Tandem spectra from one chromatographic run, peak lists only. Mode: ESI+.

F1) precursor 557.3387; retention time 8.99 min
# peak_mz	Int.
147.1194	2
184.8911	2
290.1436	2
299.0667	2
463.2631	2
507.2927	2
557.3363	100

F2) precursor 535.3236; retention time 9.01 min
# peak_mz	Int.
135.1129	5
184.8882	10
256.2627	5
271.1493	4
282.2785	18
299.3050	6
305.1309	6
355.0723	4
463.2655	4
495.3027	34
496.3034	6
535.3237	100

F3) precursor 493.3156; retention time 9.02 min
# peak_mz	Int.
184.8913	3
361.1931	6
421.3288	5
472.3337	4
491.3396	3
493.3140	100

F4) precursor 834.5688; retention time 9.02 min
# peak_mz	Int.
89.0613	1
776.5375	1
831.5549	2
834.5695	100

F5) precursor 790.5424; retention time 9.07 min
# peak_mz	Int.
184.0755	3
790.5437	100

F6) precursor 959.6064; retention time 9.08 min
# peak_mz	Int.
164.9179	3
959.6065	100

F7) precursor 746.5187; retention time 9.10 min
# peak_mz	Int.
102.0680	1
164.9202	1
746.5183	100

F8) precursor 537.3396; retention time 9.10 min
# peak_mz	Int.
184.8882	4
242.8431	2
281.3003	2
282.2785	10
283.2807	2
299.3055	2
497.2773	3
537.3403	100

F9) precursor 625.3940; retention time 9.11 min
# peak_mz	Int.
475.9933	3
477.9892	4
540.0068	12
558.0148	4
622.0290	100
623.0316	26
625.3942	8

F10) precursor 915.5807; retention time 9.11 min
# peak_mz	Int.
166.0932	3
915.5832	100

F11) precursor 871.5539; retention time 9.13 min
# peak_mz	Int.
142.9388	2
164.9199	1
869.6059	1
871.5554	100

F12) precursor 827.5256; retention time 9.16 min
# peak_mz	Int.
184.0748	1
268.2738	2
827.5279	100

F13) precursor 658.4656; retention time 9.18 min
# peak_mz	Int.
256.8196	2
257.2262	2
658.4667	100

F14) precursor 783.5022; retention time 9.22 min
# peak_mz	Int.
144.0773	4
184.0728	12
302.8116	4
464.2831	12
525.5135	3
783.5005	100

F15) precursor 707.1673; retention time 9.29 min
# peak_mz	Int.
223.0629	3
226.0703	2
281.0576	2
283.0461	2
341.0201	3
342.0205	1
355.0721	3
356.0672	2
357.0624	4
359.0237	2
361.0213	2
373.1055	1
427.3159	2
431.0964	2
707.1666	100

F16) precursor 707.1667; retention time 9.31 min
# peak_mz	Int.
147.0605	4
164.9188	5
184.0728	4
184.8887	5
283.0475	5
355.0685	4
357.0671	8
707.1703	100

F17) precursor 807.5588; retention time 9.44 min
# peak_mz	Int.
805.5553	3
807.5612	100

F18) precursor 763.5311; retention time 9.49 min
# peak_mz	Int.
184.0753	9
184.8907	4
761.4937	4
763.5322	100

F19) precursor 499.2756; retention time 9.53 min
# peak_mz	Int.
184.8882	12
242.8485	6
499.2736	100

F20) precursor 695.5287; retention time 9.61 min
# peak_mz	Int.
147.1160	4
158.0827	8
187.1490	3
201.1643	9
215.1786	7
216.1826	3
229.1575	4
243.1742	3
318.2053	5
321.2405	30
322.2470	8
323.2590	3
339.2686	15
340.2701	5
414.3004	58
415.3029	16
416.3025	4
695.5223	100

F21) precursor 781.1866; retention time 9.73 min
# peak_mz	Int.
73.0456	3
223.0682	4
225.0597	3
281.0500	7
299.0609	5
342.7717	4
343.0168	4
355.0730	7
356.0678	6
357.0648	3
358.0731	4
359.0300	5
359.0723	3
373.0996	4
429.0826	3
447.1089	3
625.4152	4
781.1877	100

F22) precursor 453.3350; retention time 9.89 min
# peak_mz	Int.
184.8893	7
187.0369	100
188.0428	9
450.2919	21
451.2944	8
453.3318	14

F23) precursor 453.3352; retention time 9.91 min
# peak_mz	Int.
184.8914	10
187.0365	100
188.0403	12
450.2877	26
451.2919	5
453.3341	13

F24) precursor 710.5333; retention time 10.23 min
# peak_mz	Int.
133.0845	5
135.1148	5
158.0822	7
215.1783	4
229.1587	6
229.1947	5
239.1789	4
304.1922	4
321.2617	9
332.2169	5
339.2683	13
340.2749	5
414.3006	50
415.3049	12
454.2945	5
635.4991	4
707.1691	7
710.5304	100

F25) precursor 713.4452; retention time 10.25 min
# peak_mz	Int.
158.0805	3
161.1339	2
201.1639	2
215.1812	5
224.1292	2
229.1566	2
229.1948	2
252.1610	2
257.1944	2
321.2543	6
339.2707	10
340.2728	3
414.3008	35
415.3031	14
710.5320	16
711.1647	2
711.5381	12
713.4425	100

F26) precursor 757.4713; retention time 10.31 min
# peak_mz	Int.
82.9440	2
419.2532	7
476.2787	4
486.2756	3
486.3731	3
699.4980	61
700.4971	26
701.5074	9
702.5123	2
757.4695	100

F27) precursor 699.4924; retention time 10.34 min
# peak_mz	Int.
223.0661	2
325.2126	7
326.2091	3
355.0693	4
414.3000	5
419.2548	32
420.2503	9
421.2615	3
699.4930	100

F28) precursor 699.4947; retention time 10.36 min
# peak_mz	Int.
216.9230	8
226.9517	6
266.8488	5
341.0238	9
419.2530	45
420.2538	11
697.4012	13
699.4934	100

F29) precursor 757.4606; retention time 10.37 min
# peak_mz	Int.
216.9199	5
419.2532	7
476.2705	4
683.4761	5
699.4938	35
700.4995	19
701.5024	4
757.4717	100

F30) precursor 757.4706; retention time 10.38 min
# peak_mz	Int.
419.2569	6
699.4935	30
700.4982	17
701.4948	3
757.4720	100

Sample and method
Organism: Homo sapiens
MS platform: maXis
Preparation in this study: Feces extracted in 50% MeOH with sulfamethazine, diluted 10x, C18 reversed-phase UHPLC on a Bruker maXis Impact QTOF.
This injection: method: C18 RP-UHPLC, Bruker maXis Impact; treatment: with buffer; clinical group: HIV infection with opioid and methamphetamine addiction; material: feces; extract: 50% methanol
Data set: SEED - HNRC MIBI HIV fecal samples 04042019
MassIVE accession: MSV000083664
